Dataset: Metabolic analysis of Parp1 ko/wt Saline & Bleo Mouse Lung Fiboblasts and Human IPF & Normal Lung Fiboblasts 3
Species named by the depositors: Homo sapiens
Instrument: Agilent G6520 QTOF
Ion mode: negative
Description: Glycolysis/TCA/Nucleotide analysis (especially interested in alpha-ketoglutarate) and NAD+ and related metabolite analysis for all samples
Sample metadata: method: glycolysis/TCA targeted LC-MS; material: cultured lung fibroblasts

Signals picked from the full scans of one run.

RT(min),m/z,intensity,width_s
33.88,248.042,1.6e3,68
33.88,227.199,1.4e3,26
33.88,253.215,1.2e3,8
33.88,176.988,1.0e3,37
33.89,176.986,7.8e2,12
33.91,276.045,5.9e2,13
33.93,116.928,6.6e2,13
33.96,299.001,1.3e3,12
33.96,211.064,7.6e2,26
33.96,279.231,6.3e2,59
33.98,258.918,1.3e3,6
33.98,136.934,7.2e2,11
33.99,417.073,8.7e2,73
34.01,250.040,7.8e2,21
34.01,199.170,5.9e2,17
34.03,225.082,5.9e2,21
34.04,151.053,7.3e2,22
34.06,274.050,1.1e3,32
34.06,999.015,8.9e2,51
34.06,262.064,6.9e2,32
34.08,316.061,8.3e2,51
34.11,177.039,8.0e2,7
34.13,130.090,6.0e2,10
34.14,174.991,7.1e2,17
34.14,724.487,6.2e2,35
34.16,223.020,7.5e2,7
34.16,387.017,7.4e2,11
34.16,593.976,6.4e2,11
34.16,195.035,6.2e2,15
34.16,989.004,5.6e2,23
34.18,176.986,1.3e3,9
34.18,305.017,1.1e3,34
34.18,884.002,7.1e2,9
34.19,1007.998,1.0e3,89
34.19,150.934,8.3e2,37
34.19,183.004,7.7e2,59
34.19,177.037,7.3e2,8
34.21,194.907,1.1e3,16
34.23,177.042,8.0e2,15
34.23,209.068,7.4e2,15
34.26,176.989,8.5e2,22
34.26,345.088,7.6e2,10
34.26,884.010,7.2e2,19
34.28,151.053,8.3e2,14
34.28,347.011,7.4e2,10
34.28,339.022,6.1e2,5
34.28,286.102,5.9e2,20
34.28,709.938,5.9e2,85
34.29,253.217,1.4e3,79
34.29,250.037,7.5e2,5
34.31,171.100,7.3e2,25
34.33,235.180,1.3e3,51
34.33,345.086,1.0e3,44
34.33,142.020,6.4e2,17
34.33,249.973,6.1e2,9
34.33,608.098,5.6e2,14
34.36,312.908,7.4e2,20
34.36,1008.006,6.7e2,9
34.36,225.082,6.6e2,12
34.38,211.064,5.9e2,19
34.39,242.177,6.0e2,16
34.41,263.052,1.4e3,54
34.41,199.168,6.5e2,22
34.43,177.036,6.6e2,9
34.44,209.070,7.0e2,6
34.44,340.993,5.9e2,12
34.48,241.217,1.5e3,50
34.48,985.009,6.7e2,5
34.48,924.046,5.8e2,46
34.49,1007.993,9.9e2,7
34.51,299.000,8.0e2,15
34.53,357.928,9.6e2,18
34.53,269.248,9.3e2,15
34.53,481.960,8.1e2,36
34.53,174.990,7.4e2,10
34.53,209.067,6.1e2,9
34.53,282.250,6.0e2,11
34.54,423.089,7.3e2,41
34.54,262.060,6.0e2,8
34.56,725.523,7.8e2,13
34.56,347.009,7.1e2,19
34.58,417.073,9.2e2,37
34.58,250.041,6.6e2,26
34.58,225.078,6.5e2,9
34.59,174.955,6.6e2,44
34.61,325.015,8.1e2,39
34.61,1008.006,8.1e2,16
34.61,293.180,6.0e2,6
34.61,211.065,5.9e2,7
34.63,345.087,8.5e2,21
34.64,183.005,6.7e2,30
34.64,195.036,5.7e2,12
34.66,271.155,7.7e2,34
34.66,151.052,7.6e2,15
34.68,1007.993,9.8e2,18
34.68,339.028,6.2e2,31
34.69,171.101,9.0e2,12
34.73,249.972,6.3e2,11
34.74,176.986,1.1e3,16
34.78,276.049,6.3e2,13
34.78,199.171,5.8e2,8
34.81,305.018,1.1e3,23
34.81,262.063,8.4e2,21
34.81,882.015,7.0e2,12
34.81,469.942,6.4e2,40
34.83,269.245,8.0e2,14
34.88,176.046,1.3e3,11
34.93,174.987,7.7e2,8
34.93,118.969,5.9e2,9
